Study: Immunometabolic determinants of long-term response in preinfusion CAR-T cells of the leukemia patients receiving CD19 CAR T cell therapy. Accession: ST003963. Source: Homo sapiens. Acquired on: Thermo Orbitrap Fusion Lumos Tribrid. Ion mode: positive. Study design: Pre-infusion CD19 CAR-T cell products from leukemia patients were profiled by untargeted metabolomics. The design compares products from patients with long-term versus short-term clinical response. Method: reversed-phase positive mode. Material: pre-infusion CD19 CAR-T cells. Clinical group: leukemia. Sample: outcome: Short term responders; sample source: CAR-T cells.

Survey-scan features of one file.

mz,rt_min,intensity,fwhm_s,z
360.9822,1.68,1.7e5,12,-
139.9632,1.68,1.5e5,26,-
151.0503,1.70,1.6e5,102,-
160.0319,1.71,7.5e5,6,-
431.0584,1.71,6.8e5,5,1
114.0549,1.71,6.4e5,29,-
140.0087,1.71,6.2e5,5,-
235.0154,1.71,6.2e5,7,-
125.0363,1.71,5.6e5,10,-
247.0076,1.71,5.1e5,7,-
437.0754,1.71,4.6e5,6,-
281.0119,1.71,4.6e5,8,-
459.0575,1.71,3.3e5,6,-
627.1101,1.71,3.0e5,5,-
197.0594,1.72,1.4e6,5,1
179.0489,1.72,1.4e6,6,1
241.0234,1.72,1.4e6,9,1
132.0370,1.72,1.3e6,6,1
415.0936,1.72,1.1e6,5,1
131.0308,1.72,1.1e6,6,-
447.0299,1.72,1.0e6,5,1
417.0696,1.72,8.6e5,5,1
151.0540,1.72,7.0e5,6,-
292.0054,1.72,5.1e5,6,-
437.0281,1.72,4.6e5,5,-
114.0264,1.72,3.2e5,6,-
267.0229,1.72,3.0e5,6,-
142.0214,1.72,2.9e5,5,-
453.0404,1.72,2.3e5,7,-
415.0804,1.72,1.9e5,5,-
566.9886,1.72,1.7e5,5,-
253.0170,1.72,1.6e5,6,-
439.0513,1.72,1.5e5,6,-
444.0288,1.72,1.5e5,5,-
141.0151,1.73,1.4e6,6,-
402.0331,1.73,8.0e5,6,-
218.0351,1.73,7.8e5,6,-
130.0244,1.73,4.6e5,4,-
113.0202,1.73,4.0e5,6,-
529.0353,1.73,3.8e5,6,-
